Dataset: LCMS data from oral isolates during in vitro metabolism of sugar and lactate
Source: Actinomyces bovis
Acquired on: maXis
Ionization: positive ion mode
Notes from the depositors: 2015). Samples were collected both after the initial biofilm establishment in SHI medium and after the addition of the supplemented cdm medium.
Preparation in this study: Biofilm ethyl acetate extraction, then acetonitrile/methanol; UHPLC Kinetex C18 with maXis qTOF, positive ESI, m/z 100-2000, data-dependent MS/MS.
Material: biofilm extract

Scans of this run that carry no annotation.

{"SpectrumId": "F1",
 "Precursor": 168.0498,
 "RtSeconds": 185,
 "msms": [[168.0497, 74], [166.0899, 60], [159.0449, 61], [155.0383, 53], [152.0618, 54], [148.9609, 38], [148.1120, 74], [146.9927, 50], [146.0291, 57], [143.0645, 54], [142.9765, 65], [140.1256, 57], [137.0471, 65], [131.9648, 51], [130.0581, 57], [126.9987, 46], [125.9847, 100], [125.0933, 38], [124.0022, 53], [123.0817, 76], [121.0700, 46], [115.0523, 52], [109.0737, 43], [107.0525, 35], [105.0583, 41]]}

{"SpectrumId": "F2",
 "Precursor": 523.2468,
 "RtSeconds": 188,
 "msms": [[521.2058, 24], [506.2360, 14], [505.2307, 100], [494.2153, 31], [493.2060, 77], [476.1899, 17], [475.1982, 13], [406.1800, 13], [348.1100, 17], [332.1266, 16], [331.1165, 84], [331.0858, 15], [330.0849, 20], [329.0784, 95], [323.1031, 12], [313.2382, 12], [313.1042, 76], [312.0728, 19], [311.0644, 17], [303.1201, 36], [299.0595, 16], [295.0974, 54], [286.0961, 12], [285.0925, 17], [285.0513, 15], [281.0547, 12], [267.1004, 30], [267.0783, 18], [229.0320, 18], [211.1443, 19], [211.0205, 13], [203.0303, 12], [193.1310, 21], [181.1345, 19], [164.1081, 14], [153.0623, 13]]}

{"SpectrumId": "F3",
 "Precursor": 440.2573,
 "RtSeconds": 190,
 "msms": [[418.1310, 6], [407.0829, 6], [402.1219, 5], [397.0784, 6], [348.0094, 5], [344.1921, 6], [342.1423, 5], [335.8107, 4], [330.0985, 4], [327.2229, 5], [311.9608, 6], [309.1481, 6], [295.1933, 4], [273.1194, 4], [267.0491, 5], [266.9125, 5], [263.9910, 5], [251.1351, 13], [249.1312, 5], [245.8656, 5], [238.1045, 5], [233.1245, 100], [232.1113, 4], [231.1027, 4], [229.0530, 4], [219.0002, 5], [216.0561, 5], [211.1425, 6], [191.1598, 5], [190.9508, 4], [182.0798, 5], [167.0840, 4], [164.9224, 5], [142.9479, 5], [137.0658, 4], [137.0378, 4]]}

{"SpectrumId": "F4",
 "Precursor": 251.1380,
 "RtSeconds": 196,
 "msms": [[249.1563, 9], [249.1106, 11], [248.1834, 11], [243.1209, 11], [240.1048, 11], [239.1220, 12], [234.1272, 13], [233.1228, 39], [229.0741, 15], [226.0538, 10], [222.0709, 8], [221.9553, 11], [217.2689, 9], [212.1472, 23], [211.1437, 100], [208.9485, 10], [204.1064, 10], [200.0608, 8], [199.0712, 20], [195.0621, 10], [180.9831, 11], [179.0978, 8], [176.9867, 9], [176.9337, 11], [169.0371, 9], [167.0782, 8], [167.0428, 10], [166.9400, 14], [166.1361, 10], [164.0520, 11], [160.0265, 8], [146.9975, 11], [137.0960, 14], [128.9913, 14], [124.0022, 9], [114.0916, 9]]}

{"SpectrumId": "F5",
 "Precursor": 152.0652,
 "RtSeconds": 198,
 "msms": [[152.0691, 6], [150.1265, 100], [150.0950, 7], [150.0194, 6], [137.1077, 4], [136.9385, 4], [136.1071, 10], [135.1025, 74], [134.9398, 5], [134.0940, 32], [134.0641, 7], [133.0025, 5], [132.0027, 9], [128.0167, 5], [122.0926, 5], [120.0791, 21], [112.9550, 5], [110.9755, 6], [110.0062, 5], [109.0633, 7], [108.0796, 8], [107.0731, 6], [105.9946, 7], [93.0543, 5], [91.0512, 5]]}

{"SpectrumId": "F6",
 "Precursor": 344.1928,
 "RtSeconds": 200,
 "msms": [[344.1883, 100], [336.2487, 14], [336.2012, 52], [335.2823, 12], [322.0810, 12], [320.1302, 12], [320.0733, 13], [319.1378, 21], [313.1397, 12], [301.1766, 15], [296.1003, 13], [285.1140, 27], [271.2644, 17], [257.1195, 14], [240.9908, 14], [239.1192, 13], [224.1022, 15], [217.0566, 13], [214.0949, 17], [211.1434, 42], [206.0360, 14], [199.0826, 11], [197.0938, 14], [195.0344, 11], [188.0305, 49], [187.0983, 14], [186.0327, 11], [167.0378, 13], [166.9889, 14], [163.0755, 13], [148.1194, 12], [146.0172, 14], [142.0286, 13], [138.1304, 12], [137.0705, 13], [135.0009, 13]]}

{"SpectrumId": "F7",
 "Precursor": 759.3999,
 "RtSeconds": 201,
 "msms": [[716.4601, 7], [569.3073, 7], [569.2698, 6], [568.2703, 22], [567.2652, 69], [551.2634, 17], [550.2593, 32], [549.4958, 10], [549.2570, 100], [548.2337, 9], [547.2264, 10], [523.2394, 8], [499.2273, 6], [495.2485, 7], [477.2375, 10], [375.1426, 30], [357.1329, 42], [339.1203, 15], [337.0841, 17], [332.1267, 6], [331.1155, 10], [329.1385, 26], [313.2066, 12], [313.1069, 8], [312.1192, 7], [311.1270, 17], [304.1239, 7], [303.1219, 49], [294.1226, 8], [293.1160, 17], [286.1150, 9], [285.1130, 38], [268.1044, 11], [267.0995, 44], [249.0899, 19], [233.1259, 10]]}

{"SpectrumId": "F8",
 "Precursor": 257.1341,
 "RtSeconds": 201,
 "msms": [[257.1306, 100], [255.0989, 10], [249.1219, 12], [249.0857, 10], [248.2244, 9], [248.1993, 14], [248.1268, 84], [239.0990, 10], [238.0954, 11], [237.0990, 15], [237.0617, 10], [231.0605, 9], [230.1165, 12], [229.1375, 11], [216.0943, 9], [216.0534, 12], [215.2234, 10], [215.1883, 10], [211.1420, 25], [207.0442, 11], [205.1201, 11], [201.9203, 10], [200.0750, 11], [198.0544, 12], [182.0800, 13], [181.0743, 9], [175.0251, 10], [173.0821, 10], [168.1383, 11], [156.0362, 13], [154.0700, 21], [151.0744, 12], [143.0575, 10], [142.0381, 10], [130.0656, 10], [109.0738, 11]]}

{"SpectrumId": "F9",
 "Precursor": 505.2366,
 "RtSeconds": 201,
 "msms": [[505.2333, 47], [495.2605, 4], [490.2624, 4], [489.2521, 6], [477.2323, 3], [410.2414, 3], [334.1221, 3], [333.1205, 4], [332.1206, 14], [331.1162, 100], [316.1597, 3], [315.1160, 4], [314.1093, 10], [313.1574, 3], [313.1060, 92], [304.1317, 4], [303.1224, 35], [297.1321, 3], [296.0956, 6], [295.2000, 3], [295.0954, 49], [293.2117, 4], [286.1099, 3], [285.1113, 30], [277.0917, 4], [269.1366, 3], [267.1014, 16], [256.0328, 5], [251.1132, 3], [249.1597, 3], [249.0899, 20], [223.0390, 3], [211.1475, 3], [194.1378, 3], [175.0514, 3], [165.1450, 4]]}

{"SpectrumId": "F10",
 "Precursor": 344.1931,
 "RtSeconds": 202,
 "msms": [[344.1901, 100], [335.1913, 16], [326.0902, 13], [324.1381, 14], [322.1811, 14], [319.1258, 39], [303.1139, 20], [296.1004, 13], [292.1276, 12], [291.1385, 14], [285.1133, 18], [279.1252, 14], [273.1163, 17], [265.0853, 13], [254.0020, 18], [249.0906, 13], [248.1329, 12], [248.0708, 16], [241.0681, 19], [240.1081, 13], [233.1210, 14], [228.0423, 14], [217.1115, 14], [212.1409, 14], [211.1427, 20], [188.0295, 24], [175.0830, 15], [166.1234, 18], [164.0777, 12], [163.0761, 14], [147.0266, 16], [144.0375, 13], [135.0018, 14], [132.0984, 18], [131.9466, 13], [105.0318, 24]]}

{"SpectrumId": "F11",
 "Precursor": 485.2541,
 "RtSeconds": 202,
 "msms": [[485.2489, 100], [483.2526, 56], [467.2468, 7], [466.2444, 9], [465.2476, 6], [445.2331, 4], [437.2450, 5], [435.2557, 7], [434.3722, 4], [410.2422, 5], [372.1624, 6], [358.2050, 5], [353.1552, 5], [350.1403, 4], [344.6911, 5], [336.7124, 4], [296.0986, 4], [293.1265, 5], [291.1292, 4], [275.1113, 7], [273.1176, 10], [265.1294, 8], [255.1088, 8], [253.0972, 4], [251.1207, 4], [247.1165, 4], [245.1229, 5], [212.1505, 5], [211.1423, 6], [190.0653, 5], [183.1505, 5], [180.0417, 4], [165.1383, 7], [162.0294, 10], [138.1243, 5], [127.0863, 5]]}

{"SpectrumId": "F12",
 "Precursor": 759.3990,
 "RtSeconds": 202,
 "msms": [[715.4818, 13], [715.4459, 12], [677.9488, 12], [569.2484, 15], [568.2617, 14], [567.2669, 37], [565.2426, 14], [551.2499, 12], [550.2632, 22], [549.4700, 13], [549.2554, 100], [548.2321, 24], [547.2178, 18], [537.0848, 12], [523.3326, 24], [506.3272, 16], [418.4977, 12], [384.9698, 11], [375.1422, 63], [358.1273, 23], [357.1313, 44], [348.1062, 20], [339.1211, 19], [338.0897, 11], [329.1335, 34], [319.0914, 11], [316.0621, 13], [311.1244, 40], [309.0364, 12], [303.1190, 64], [297.0806, 13], [293.0833, 12], [285.1110, 63], [267.1005, 57], [252.0614, 12], [249.0920, 17]]}

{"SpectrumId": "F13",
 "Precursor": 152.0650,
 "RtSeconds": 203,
 "msms": [[150.1278, 100], [150.0488, 5], [150.0196, 5], [148.1097, 4], [143.0623, 4], [136.1072, 11], [135.1030, 61], [135.0740, 2], [134.9376, 3], [134.0943, 16], [134.0513, 3], [131.9992, 3], [131.0885, 3], [128.0146, 4], [122.0949, 3], [120.0798, 18], [118.0626, 4], [116.9365, 4], [115.0525, 5], [115.0055, 3], [110.0592, 3], [110.0089, 4], [108.0784, 4], [107.0855, 3], [105.0522, 5], [95.0442, 4]]}

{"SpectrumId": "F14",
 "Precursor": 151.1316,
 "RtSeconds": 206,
 "msms": [[151.1280, 28], [139.0042, 6], [137.1171, 2], [137.0192, 3], [136.9913, 3], [136.1090, 8], [135.1030, 100], [134.9463, 6], [134.0946, 36], [132.0031, 12], [131.0633, 4], [125.0216, 6], [122.0927, 6], [121.0876, 5], [120.0799, 10], [114.9884, 7], [111.0154, 5], [110.0049, 6], [108.0763, 5], [105.0542, 3]]}

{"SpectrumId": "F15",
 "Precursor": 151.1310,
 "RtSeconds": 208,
 "msms": [[151.1293, 29], [137.1101, 6], [136.1045, 16], [135.1033, 100], [134.9514, 5], [134.0960, 56], [134.0074, 5], [133.0485, 7], [132.0041, 6], [130.0605, 12], [128.0168, 6], [124.0089, 17], [123.0048, 5], [122.0619, 6], [120.0779, 4], [120.0410, 7], [119.0746, 6], [112.0052, 6], [111.0091, 9], [110.0106, 7], [109.0197, 5], [106.0594, 9], [105.0848, 5], [91.0551, 6], [88.9630, 8]]}

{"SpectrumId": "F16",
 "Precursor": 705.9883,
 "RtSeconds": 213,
 "msms": [[705.9842, 10], [697.6934, 7], [665.1122, 10], [646.0170, 10], [645.9485, 13], [645.0131, 24], [644.0065, 100], [637.2879, 8], [629.0351, 9], [624.0237, 7], [623.0348, 8], [602.0076, 10], [582.0084, 10], [576.0291, 10], [551.8469, 8], [539.5319, 8], [539.0142, 8], [527.1318, 7], [514.0634, 8], [510.2935, 9], [469.0465, 6], [460.2394, 9], [458.9680, 7], [436.1416, 12], [422.1370, 8], [418.0294, 11], [415.9690, 7], [395.9571, 8], [375.8519, 8], [371.9689, 11], [365.9709, 13], [360.9474, 10], [294.8789, 8], [289.0538, 9], [280.0901, 11], [186.9867, 8]]}

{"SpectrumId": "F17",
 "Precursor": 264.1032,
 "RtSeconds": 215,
 "msms": [[264.1010, 100], [262.0976, 8], [245.1304, 8], [228.0782, 4], [227.0755, 2], [219.0979, 2], [218.0668, 2], [217.0760, 2], [211.0685, 2], [211.0377, 4], [201.1377, 4], [199.0602, 12], [192.0612, 3], [191.0499, 3], [179.0234, 3], [172.1121, 6], [169.0574, 2], [169.0100, 3], [168.0528, 3], [160.0527, 7], [159.0459, 3], [157.0769, 2], [153.0706, 5], [151.0434, 5], [150.0390, 3], [149.0485, 3], [138.0532, 4], [137.0472, 3], [126.0183, 3], [124.0045, 2], [122.9827, 3], [117.0657, 2], [115.0332, 2], [103.0546, 3]]}

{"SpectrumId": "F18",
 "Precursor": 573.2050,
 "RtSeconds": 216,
 "msms": [[573.2002, 7], [527.1944, 10], [460.0602, 3], [453.0514, 3], [452.5477, 7], [448.6996, 3], [395.9532, 3], [351.0811, 3], [349.0945, 7], [348.0927, 13], [347.0907, 89], [346.0706, 3], [339.3578, 3], [333.0852, 4], [330.0834, 28], [329.3057, 3], [329.2350, 3], [329.0799, 100], [327.2283, 10], [327.0143, 3], [322.0990, 3], [321.0995, 3], [320.0995, 19], [319.0964, 44], [303.1003, 4], [302.0884, 15], [301.0850, 54], [294.0013, 4], [284.0768, 5], [283.0755, 47], [267.1141, 3], [222.0622, 3], [215.0570, 4], [210.0606, 4], [204.0327, 3], [188.9103, 3]]}

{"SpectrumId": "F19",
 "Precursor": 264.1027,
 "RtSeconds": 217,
 "msms": [[264.0993, 100], [262.0920, 18], [248.8801, 10], [245.0052, 17], [240.0679, 13], [222.0439, 14], [221.1177, 11], [219.0929, 11], [217.0666, 21], [210.9181, 11], [209.0176, 11], [206.1074, 12], [205.1286, 10], [204.9975, 10], [200.0609, 15], [199.0633, 10], [198.9225, 12], [185.1055, 11], [183.0291, 13], [182.0208, 10], [179.9646, 10], [177.0132, 10], [168.0347, 11], [166.9272, 10], [160.0510, 15], [156.8851, 9], [137.0495, 17], [136.9726, 11], [136.0472, 9], [129.0524, 13], [126.0387, 14], [119.0703, 11], [105.0726, 13], [101.9483, 13], [100.9921, 15], [96.9963, 11]]}

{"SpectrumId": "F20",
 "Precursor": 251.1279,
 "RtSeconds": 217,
 "msms": [[249.1104, 99], [232.9338, 30], [230.9092, 50], [223.0865, 47], [218.0706, 38], [217.9442, 50], [215.1143, 46], [214.0279, 39], [212.9433, 47], [212.0120, 30], [202.9963, 36], [195.0961, 30], [194.0814, 30], [193.0801, 100], [186.1033, 47], [175.0829, 46], [173.9078, 34], [168.0298, 36], [166.0464, 44], [165.9182, 39], [165.0656, 41], [165.0068, 38], [163.0544, 55], [161.0150, 32], [158.9207, 36], [158.0989, 33], [155.0260, 33], [147.0531, 44], [145.0232, 43], [141.1027, 39], [136.0541, 36], [133.0691, 37], [109.1029, 48], [109.0779, 37], [101.9483, 31], [98.9762, 54]]}

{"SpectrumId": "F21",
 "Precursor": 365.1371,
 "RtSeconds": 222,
 "msms": [[365.1329, 100], [363.3638, 8], [363.1723, 14], [354.3609, 8], [351.0233, 10], [347.1710, 8], [344.1332, 8], [343.2256, 7], [339.2258, 9], [337.0812, 8], [336.0991, 8], [328.0696, 9], [321.1601, 10], [318.1143, 9], [313.1115, 10], [312.9284, 9], [299.0940, 11], [292.1002, 9], [291.0399, 8], [278.9322, 8], [272.1009, 8], [268.9911, 7], [254.1322, 11], [239.0329, 13], [223.0419, 12], [199.1106, 10], [196.0502, 9], [194.0545, 10], [187.1283, 8], [170.0556, 8], [157.0246, 11], [156.9798, 8], [150.0122, 10], [136.0634, 10], [127.0010, 9], [97.0688, 8]]}

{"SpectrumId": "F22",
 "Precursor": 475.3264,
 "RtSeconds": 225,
 "msms": [[475.3213, 100], [473.2707, 8], [457.3067, 12], [453.0480, 8], [452.5519, 20], [452.1250, 9], [434.2194, 9], [433.1957, 7], [395.0666, 8], [394.8491, 10], [359.0067, 8], [345.2307, 9], [345.1530, 9], [331.2206, 11], [329.0979, 8], [309.0153, 10], [305.2485, 8], [301.0805, 14], [287.9146, 7], [283.0660, 8], [282.8682, 7], [269.1282, 9], [268.1073, 11], [266.9354, 9], [264.1335, 10], [249.1314, 8], [247.9360, 7], [237.1352, 8], [231.1210, 9], [225.0438, 7], [214.9111, 8], [170.0686, 7], [167.0764, 11], [155.0781, 11], [131.0770, 9], [98.9754, 11]]}

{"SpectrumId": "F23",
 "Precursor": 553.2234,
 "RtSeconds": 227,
 "msms": [[553.2192, 100], [551.2213, 57], [533.2126, 12], [531.2223, 5], [505.2066, 5], [462.1623, 11], [461.1754, 5], [460.1618, 8], [442.1545, 7], [386.6664, 11], [386.1544, 9], [371.1080, 10], [369.1176, 13], [351.1052, 6], [329.1232, 8], [328.1076, 8], [327.1080, 49], [326.1163, 9], [325.1151, 16], [317.0576, 9], [313.0997, 10], [311.1310, 5], [309.0986, 23], [307.1055, 32], [307.0523, 5], [306.1205, 17], [289.0933, 11], [283.0740, 6], [279.1098, 6], [264.1029, 15], [261.1019, 5], [245.1300, 9], [236.0471, 5], [218.1324, 6], [190.0500, 5], [162.0298, 6]]}

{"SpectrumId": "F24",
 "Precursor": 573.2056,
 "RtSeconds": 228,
 "msms": [[573.2041, 5], [529.1960, 5], [528.1947, 6], [527.1928, 19], [453.0473, 5], [452.5534, 4], [435.1321, 3], [349.0927, 3], [348.0907, 11], [347.0908, 57], [332.1193, 3], [331.1806, 3], [331.1058, 2], [330.2440, 3], [330.0803, 15], [329.0802, 83], [327.2335, 3], [327.1389, 3], [327.0650, 4], [326.6544, 3], [324.0948, 4], [321.1068, 5], [320.0977, 8], [319.0947, 78], [314.1074, 3], [313.0991, 3], [305.0750, 4], [302.0892, 12], [301.0852, 100], [292.0899, 4], [285.0912, 10], [284.0760, 13], [283.0746, 75], [274.0675, 3], [202.0334, 2], [98.0616, 3]]}

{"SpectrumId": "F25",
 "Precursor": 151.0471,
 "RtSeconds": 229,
 "msms": [[148.9391, 2], [148.8298, 3], [138.0579, 6], [136.1054, 17], [135.1036, 100], [134.0954, 42], [131.9994, 6], [130.0150, 5], [128.0167, 5], [124.0443, 7], [122.0970, 7], [121.0843, 6], [120.0818, 13], [119.0779, 8], [116.9343, 6], [110.0060, 6], [107.0751, 5], [105.0726, 5], [103.0525, 6], [93.0620, 6], [89.9380, 5]]}

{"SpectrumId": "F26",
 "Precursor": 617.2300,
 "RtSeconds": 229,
 "msms": [[569.3517, 26], [558.0193, 42], [540.0056, 44], [477.9915, 76], [475.9832, 100], [463.2114, 34], [455.9839, 28], [453.0521, 26], [415.9719, 57], [413.9761, 33], [393.9671, 58], [392.1230, 31], [391.1150, 77], [390.1766, 29], [389.1787, 33], [371.1517, 27], [370.0789, 28], [351.9507, 27], [331.9472, 27], [320.0981, 29], [319.0929, 62], [303.0939, 27], [302.0782, 34], [301.0844, 73], [283.0750, 75], [269.9384, 29], [267.1142, 35], [265.0981, 29], [254.9384, 37], [241.0371, 26], [229.9576, 27], [226.9765, 26], [209.0780, 26], [189.9593, 27], [187.9465, 26], [111.0363, 29]]}

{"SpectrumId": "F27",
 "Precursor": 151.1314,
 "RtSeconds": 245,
 "msms": [[151.1318, 49], [145.0112, 6], [136.1049, 28], [135.1040, 100], [134.0951, 58], [132.0129, 11], [128.0123, 4], [122.0993, 8], [121.0854, 7], [120.9956, 12], [120.0791, 4], [118.0626, 10], [116.9688, 8], [110.1030, 6], [110.0090, 7], [107.0710, 7], [107.0031, 5], [105.0635, 11], [94.0167, 11], [91.9804, 7]]}

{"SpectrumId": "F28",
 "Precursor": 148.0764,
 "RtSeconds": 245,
 "msms": [[145.0160, 4], [136.1749, 2], [135.1549, 2], [135.1031, 100], [134.0954, 29], [132.0048, 10], [128.9552, 5], [127.0458, 2], [125.0149, 3], [124.0161, 10], [122.0993, 4], [120.0772, 10], [119.0746, 5], [118.0604, 5], [109.0987, 5], [107.0854, 5], [106.0028, 7], [103.0505, 5]]}

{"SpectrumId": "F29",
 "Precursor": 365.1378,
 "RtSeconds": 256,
 "msms": [[365.1335, 100], [363.1704, 11], [362.6901, 11], [362.1888, 10], [354.0876, 11], [349.1317, 9], [347.0005, 12], [345.0421, 10], [342.1131, 12], [339.1762, 11], [339.1049, 9], [339.0646, 10], [336.0699, 11], [335.0736, 8], [326.7337, 9], [323.1891, 9], [317.1461, 9], [317.0790, 8], [309.2007, 12], [292.1547, 9], [288.1342, 10], [275.0767, 11], [259.0926, 13], [256.0837, 8], [247.0374, 8], [239.2330, 12], [226.0959, 9], [226.0061, 11], [218.0971, 14], [205.0944, 9], [175.9188, 9], [169.1951, 11], [162.0749, 11], [148.0661, 9], [146.0508, 10], [110.0717, 12]]}

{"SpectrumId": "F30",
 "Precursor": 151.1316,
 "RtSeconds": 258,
 "msms": [[151.1305, 27], [149.0582, 5], [148.1096, 3], [138.1023, 3], [137.0635, 4], [136.1079, 15], [135.1032, 100], [134.0965, 29], [133.0898, 4], [132.0022, 10], [127.1535, 2], [123.0134, 4], [122.0971, 5], [120.0795, 19], [118.0215, 5], [117.0183, 6], [110.9737, 4], [110.0383, 5], [106.0643, 3], [91.0532, 5], [88.9649, 4]]}
